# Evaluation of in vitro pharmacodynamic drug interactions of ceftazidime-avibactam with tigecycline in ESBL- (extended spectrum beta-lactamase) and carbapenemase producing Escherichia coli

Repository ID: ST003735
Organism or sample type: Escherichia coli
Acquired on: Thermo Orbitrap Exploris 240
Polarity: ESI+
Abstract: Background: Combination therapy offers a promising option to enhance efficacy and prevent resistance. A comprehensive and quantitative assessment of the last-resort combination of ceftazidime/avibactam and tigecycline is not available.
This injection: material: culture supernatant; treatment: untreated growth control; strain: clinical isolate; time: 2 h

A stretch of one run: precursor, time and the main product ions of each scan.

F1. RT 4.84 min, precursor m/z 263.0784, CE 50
70.065 100
120.080 1
228.404 2
228.437 1

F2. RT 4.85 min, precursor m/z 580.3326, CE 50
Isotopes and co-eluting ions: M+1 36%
62.497 11
70.065 61
80.562 12
91.253 9
96.634 11
105.321 10
142.347 10
147.501 10
175.504 10
228.417 100
259.606 10
315.278 10
425.674 12

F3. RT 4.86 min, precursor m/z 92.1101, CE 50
42.033 5
44.048 26
46.064 54
47.053 100
50.034 3
74.087 12
92.110 34

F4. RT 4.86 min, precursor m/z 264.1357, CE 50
70.065 100
71.068 38

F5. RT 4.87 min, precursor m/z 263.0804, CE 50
70.065 100
120.081 1

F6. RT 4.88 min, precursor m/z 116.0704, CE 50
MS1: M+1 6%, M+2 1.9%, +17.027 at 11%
70.065 100
116.071 19

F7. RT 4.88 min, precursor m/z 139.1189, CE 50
44.049 2
46.064 8
47.053 19
74.087 2
92.110 100
126.057 2
139.120 2

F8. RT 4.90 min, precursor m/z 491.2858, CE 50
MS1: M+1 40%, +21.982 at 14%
70.065 53
85.464 20
98.742 19
169.607 20
228.403 100
228.436 68
330.273 19

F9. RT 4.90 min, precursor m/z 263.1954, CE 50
70.065 100
120.081 2

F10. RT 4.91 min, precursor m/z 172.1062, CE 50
85.074 1
99.090 2
109.074 16
113.069 3
124.068 1
126.101 100
137.069 2

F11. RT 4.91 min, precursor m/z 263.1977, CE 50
70.065 100
120.081 1
228.418 2

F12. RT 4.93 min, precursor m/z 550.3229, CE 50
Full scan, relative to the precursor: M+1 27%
70.065 100
72.975 10
136.076 10
263.141 10
346.949 10

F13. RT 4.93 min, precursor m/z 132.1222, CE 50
41.039 2
43.054 4
44.049 12
86.096 100

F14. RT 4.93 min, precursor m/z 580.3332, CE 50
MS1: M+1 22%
69.719 10
70.054 7
70.065 51
144.382 9
172.421 9
228.418 100
472.581 9
506.227 10

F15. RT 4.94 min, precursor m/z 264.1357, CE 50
70.065 100
71.068 36

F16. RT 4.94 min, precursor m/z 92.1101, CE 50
42.033 4
43.046 2
44.049 31
46.064 53
47.053 100
74.087 8
92.110 34

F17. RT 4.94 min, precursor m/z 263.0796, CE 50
70.065 100
120.081 1
228.411 1

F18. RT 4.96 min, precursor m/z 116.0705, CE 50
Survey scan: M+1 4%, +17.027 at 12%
70.065 100
116.071 19

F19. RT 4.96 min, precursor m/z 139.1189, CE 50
44.049 3
46.064 7
47.053 19
74.087 2
92.110 100
139.120 2

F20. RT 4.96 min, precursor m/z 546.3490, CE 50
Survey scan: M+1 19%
63.236 37
70.065 100
83.633 31
86.097 41
110.272 30
120.081 77
228.381 39
228.452 47
420.637 32

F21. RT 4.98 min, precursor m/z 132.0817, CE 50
41.038 1
43.054 4
44.049 13
86.096 100

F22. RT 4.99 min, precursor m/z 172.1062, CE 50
61.010 4
109.074 14
113.070 3
126.101 100
127.087 3

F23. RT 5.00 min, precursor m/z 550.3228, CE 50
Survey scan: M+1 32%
59.102 10
70.065 100
75.309 10
81.305 11
100.330 9
164.315 10
206.598 10
228.423 70
263.140 13
535.453 11

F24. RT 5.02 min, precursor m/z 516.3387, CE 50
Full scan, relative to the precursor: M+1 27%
70.065 100
86.096 79
116.070 50
300.363 37
375.250 36

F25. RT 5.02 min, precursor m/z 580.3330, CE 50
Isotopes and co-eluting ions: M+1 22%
70.065 71
94.552 10
179.828 9
228.417 100
482.706 9

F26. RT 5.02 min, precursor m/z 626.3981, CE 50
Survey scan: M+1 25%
102.970 31
228.412 100
256.175 44
283.112 31

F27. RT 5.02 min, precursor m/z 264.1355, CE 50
70.065 100
71.068 37
120.081 1

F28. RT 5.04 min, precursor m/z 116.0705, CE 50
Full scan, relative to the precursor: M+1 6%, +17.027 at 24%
70.065 100
116.071 21

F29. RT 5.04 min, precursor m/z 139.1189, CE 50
44.049 2
46.064 8
47.053 18
74.087 2
92.110 100
139.119 3

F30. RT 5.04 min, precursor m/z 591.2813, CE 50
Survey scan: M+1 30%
66.414 10
70.065 25
168.373 9
228.395 21
228.427 100

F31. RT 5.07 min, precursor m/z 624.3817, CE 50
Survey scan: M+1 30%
70.065 64
195.113 47
251.908 51
254.160 100

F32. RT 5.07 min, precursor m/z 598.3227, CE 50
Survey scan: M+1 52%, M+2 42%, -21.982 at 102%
70.065 100
84.036 8
263.140 12
389.749 9

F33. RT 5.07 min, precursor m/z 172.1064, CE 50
61.011 14
69.900 3
72.081 4
109.075 14
113.070 5
126.101 100
155.118 6

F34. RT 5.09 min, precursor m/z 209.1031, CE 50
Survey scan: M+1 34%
70.065 70
82.052 29
84.045 10
84.081 25
95.061 8
110.071 100
125.071 54
136.087 32
154.074 17
166.061 10
181.109 14
181.132 7
192.076 8
209.103 34

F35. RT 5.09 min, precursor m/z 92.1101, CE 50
42.034 5
44.049 25
46.064 44
47.053 100
52.018 3
61.064 4
74.087 20
92.110 50

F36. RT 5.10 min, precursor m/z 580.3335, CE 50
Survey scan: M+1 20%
70.065 100
244.251 11
263.139 22
347.036 10

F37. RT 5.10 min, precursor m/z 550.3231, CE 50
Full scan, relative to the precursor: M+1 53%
70.065 17
198.973 11
199.463 9
228.417 100
233.552 9
258.574 9
315.470 9
414.927 8

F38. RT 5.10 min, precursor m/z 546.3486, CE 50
70.065 100
116.071 93
181.978 75
273.262 88

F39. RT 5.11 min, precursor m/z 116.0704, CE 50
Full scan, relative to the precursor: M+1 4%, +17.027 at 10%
70.065 100
116.071 20

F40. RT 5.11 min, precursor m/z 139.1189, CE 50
44.049 3
46.064 4
47.053 18
74.087 5
92.110 100
139.120 3

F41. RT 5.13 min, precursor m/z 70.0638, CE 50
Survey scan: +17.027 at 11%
41.038 1
43.054 1
70.065 100

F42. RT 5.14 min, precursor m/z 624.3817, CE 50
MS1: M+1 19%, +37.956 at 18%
70.065 13
70.909 7
185.727 9
228.417 100
380.395 9

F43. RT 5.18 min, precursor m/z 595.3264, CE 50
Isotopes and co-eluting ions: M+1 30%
70.065 70
84.081 73
84.957 47
91.054 54
105.879 47
276.173 100
328.855 53
406.337 49

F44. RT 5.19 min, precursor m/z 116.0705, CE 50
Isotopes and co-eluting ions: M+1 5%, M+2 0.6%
70.065 100
116.071 20

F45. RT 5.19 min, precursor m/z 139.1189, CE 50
44.049 4
47.053 13
70.065 3
74.087 13
92.110 100

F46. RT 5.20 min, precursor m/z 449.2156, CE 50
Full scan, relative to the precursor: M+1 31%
70.065 99
72.081 88
89.972 33
278.073 38
352.165 43
359.084 38
449.220 100

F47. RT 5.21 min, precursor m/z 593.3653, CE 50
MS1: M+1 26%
91.054 40
120.081 50
259.146 74
276.171 100
573.079 27

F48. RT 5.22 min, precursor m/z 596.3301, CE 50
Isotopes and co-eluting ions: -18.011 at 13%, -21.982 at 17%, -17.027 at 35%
70.065 100
91.054 38
127.087 58
155.082 39
230.952 27

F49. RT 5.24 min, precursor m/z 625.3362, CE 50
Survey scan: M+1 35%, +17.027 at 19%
70.065 52
91.054 72
95.123 46
130.029 46
131.927 45
259.144 100
276.170 84
341.206 43
452.666 42
538.349 40

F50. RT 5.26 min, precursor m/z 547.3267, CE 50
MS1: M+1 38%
73.257 33
78.149 33
81.669 35
94.541 33
228.417 100
244.074 33

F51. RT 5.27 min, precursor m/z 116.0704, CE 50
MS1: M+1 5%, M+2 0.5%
70.065 100
116.071 19

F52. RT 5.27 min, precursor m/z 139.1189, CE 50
46.064 2
47.053 14
55.937 1
70.065 2
74.087 17
92.110 100
139.120 2

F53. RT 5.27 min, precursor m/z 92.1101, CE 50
42.033 8
44.049 43
46.064 11
47.053 100
60.056 3
61.064 17
62.072 5
74.087 57
92.110 84

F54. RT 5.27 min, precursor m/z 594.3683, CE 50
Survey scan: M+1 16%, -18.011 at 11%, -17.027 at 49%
68.887 90
91.054 97
218.184 67
259.145 100
523.616 83

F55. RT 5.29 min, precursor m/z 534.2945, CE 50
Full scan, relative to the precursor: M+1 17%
70.065 21
70.435 15
74.560 14
182.249 19
228.376 32
228.421 100
228.471 16
291.618 16
423.540 15

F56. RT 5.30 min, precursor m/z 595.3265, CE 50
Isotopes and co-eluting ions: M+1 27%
91.054 89
120.081 55
217.140 48
231.151 46
259.144 100
276.171 92
497.932 47

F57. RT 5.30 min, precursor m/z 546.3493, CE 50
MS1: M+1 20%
70.065 100
86.096 82
116.070 37
140.922 35
153.049 43
229.155 43
400.724 35
495.695 40

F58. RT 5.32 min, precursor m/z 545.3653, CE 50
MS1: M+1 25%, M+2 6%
72.081 77
84.081 36
112.107 28
127.087 37
142.159 28
143.049 38
211.145 100
228.172 69
342.665 36

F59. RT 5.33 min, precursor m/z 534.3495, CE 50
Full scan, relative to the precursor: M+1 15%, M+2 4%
60.937 42
72.081 93
79.041 42
109.861 45
114.092 45
159.113 100
159.875 46
245.124 40
336.171 41
495.855 47

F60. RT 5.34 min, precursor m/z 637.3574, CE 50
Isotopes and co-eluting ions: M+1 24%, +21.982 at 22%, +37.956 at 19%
70.065 100
86.096 71
138.996 48
217.137 77
224.953 49
411.179 53
518.407 52

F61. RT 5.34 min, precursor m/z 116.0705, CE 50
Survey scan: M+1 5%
70.065 100
116.071 20

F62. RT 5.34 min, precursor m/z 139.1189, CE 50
42.033 1
44.049 3
46.064 1
47.053 14
74.087 18
92.110 100
139.120 3

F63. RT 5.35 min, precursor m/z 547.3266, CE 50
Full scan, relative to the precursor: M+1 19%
63.919 48
70.065 57
133.906 45
269.954 48
270.037 48
386.811 52
399.725 50
448.218 100
538.136 48

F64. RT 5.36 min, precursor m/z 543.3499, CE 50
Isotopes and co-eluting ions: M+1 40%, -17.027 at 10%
70.065 90
98.973 98
209.131 97
226.154 100
450.831 99

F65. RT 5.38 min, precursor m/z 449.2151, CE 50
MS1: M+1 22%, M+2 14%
70.065 100
136.936 25
254.902 28
449.219 91

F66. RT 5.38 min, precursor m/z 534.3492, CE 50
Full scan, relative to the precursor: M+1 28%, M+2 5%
59.716 5
93.996 5
168.007 10
227.410 6
228.417 100

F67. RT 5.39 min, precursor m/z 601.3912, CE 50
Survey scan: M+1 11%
84.081 47
86.096 54
211.144 100
215.138 35
228.170 72
232.065 39
258.188 31

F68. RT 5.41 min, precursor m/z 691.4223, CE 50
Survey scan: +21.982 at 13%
86.096 91
187.235 17
197.129 23
215.139 16
328.119 24
374.122 100

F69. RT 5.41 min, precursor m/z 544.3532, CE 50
70.065 78
86.043 61
99.973 68
228.171 100
334.659 57
477.515 69
519.419 71

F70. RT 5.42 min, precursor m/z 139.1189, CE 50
42.033 1
44.049 4
47.053 13
62.072 1
74.087 17
92.110 100
139.120 2

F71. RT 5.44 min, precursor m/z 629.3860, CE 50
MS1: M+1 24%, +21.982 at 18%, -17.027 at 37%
70.065 100
169.133 42
197.128 45
419.035 27

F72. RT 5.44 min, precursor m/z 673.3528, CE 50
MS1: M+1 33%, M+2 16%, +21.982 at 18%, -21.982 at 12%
161.894 92
222.082 100
408.788 87
634.470 96

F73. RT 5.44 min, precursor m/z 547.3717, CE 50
70.065 95
86.096 72
116.070 100
149.050 70
229.176 74
387.970 60

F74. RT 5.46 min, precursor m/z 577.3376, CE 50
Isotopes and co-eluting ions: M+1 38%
120.081 82
211.145 100
224.840 64
228.172 81

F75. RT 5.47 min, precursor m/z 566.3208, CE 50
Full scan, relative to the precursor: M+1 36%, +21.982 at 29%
72.081 96
107.890 52
159.113 100
239.133 51

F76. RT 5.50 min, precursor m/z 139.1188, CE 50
42.033 1
44.049 3
47.053 13
74.086 18
92.110 100
139.120 3

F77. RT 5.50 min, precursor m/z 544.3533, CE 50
70.065 100
72.081 89
86.097 76
190.853 63

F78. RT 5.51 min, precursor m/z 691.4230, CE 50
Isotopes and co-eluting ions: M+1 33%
86.097 47
118.006 11
159.113 12
188.021 11
274.869 11
328.116 21
337.779 12
352.769 11
374.122 100

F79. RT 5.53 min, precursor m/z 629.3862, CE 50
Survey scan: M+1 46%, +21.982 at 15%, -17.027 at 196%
69.095 6
70.065 8
78.305 5
83.787 6
88.512 5
186.152 6
228.392 12
228.424 100
467.577 6

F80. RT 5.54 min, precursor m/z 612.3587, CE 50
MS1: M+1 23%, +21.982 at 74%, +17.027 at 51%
70.065 100
72.081 73
74.095 42
86.097 98
99.109 43
159.114 72
471.153 45
475.717 43

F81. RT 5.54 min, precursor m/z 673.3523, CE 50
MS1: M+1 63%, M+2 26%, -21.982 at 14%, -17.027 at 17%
89.516 11
120.122 11
228.313 11
228.352 10
228.413 100
228.465 19
488.565 12

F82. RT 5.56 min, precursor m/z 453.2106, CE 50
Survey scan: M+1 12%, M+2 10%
319.263 61
346.132 69
409.181 65
453.214 100

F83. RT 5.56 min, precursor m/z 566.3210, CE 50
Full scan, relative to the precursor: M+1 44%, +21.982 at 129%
63.941 66
70.065 100
72.081 85
86.096 88
137.935 68
450.469 66

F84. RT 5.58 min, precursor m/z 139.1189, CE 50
44.049 3
47.053 14
74.086 16
92.110 100
121.039 2

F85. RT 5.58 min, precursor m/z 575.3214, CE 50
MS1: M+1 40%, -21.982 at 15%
70.065 100
209.128 88
226.154 73
314.698 70
329.338 62
329.722 65
471.047 64
488.567 67
498.567 60

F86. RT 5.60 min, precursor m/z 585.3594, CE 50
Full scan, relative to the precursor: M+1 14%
70.065 54
209.130 79
226.155 100
278.228 44
283.056 37
301.676 37

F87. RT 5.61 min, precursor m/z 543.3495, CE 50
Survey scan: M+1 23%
70.065 97
125.070 76
127.120 61
226.157 100
300.778 66
514.741 78
529.466 67

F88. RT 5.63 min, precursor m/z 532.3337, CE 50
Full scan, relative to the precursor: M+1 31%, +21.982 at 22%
67.835 22
76.016 23
101.234 25
116.071 27
130.493 23
228.402 100
228.435 78
520.784 24

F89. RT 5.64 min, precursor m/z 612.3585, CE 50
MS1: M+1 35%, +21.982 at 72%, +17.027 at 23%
86.096 76
157.865 66
159.112 100
492.455 73

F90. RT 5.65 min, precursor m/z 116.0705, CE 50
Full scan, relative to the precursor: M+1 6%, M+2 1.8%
70.065 100
116.070 19

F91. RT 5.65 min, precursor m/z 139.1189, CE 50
44.049 4
47.053 15
74.087 10
92.110 100
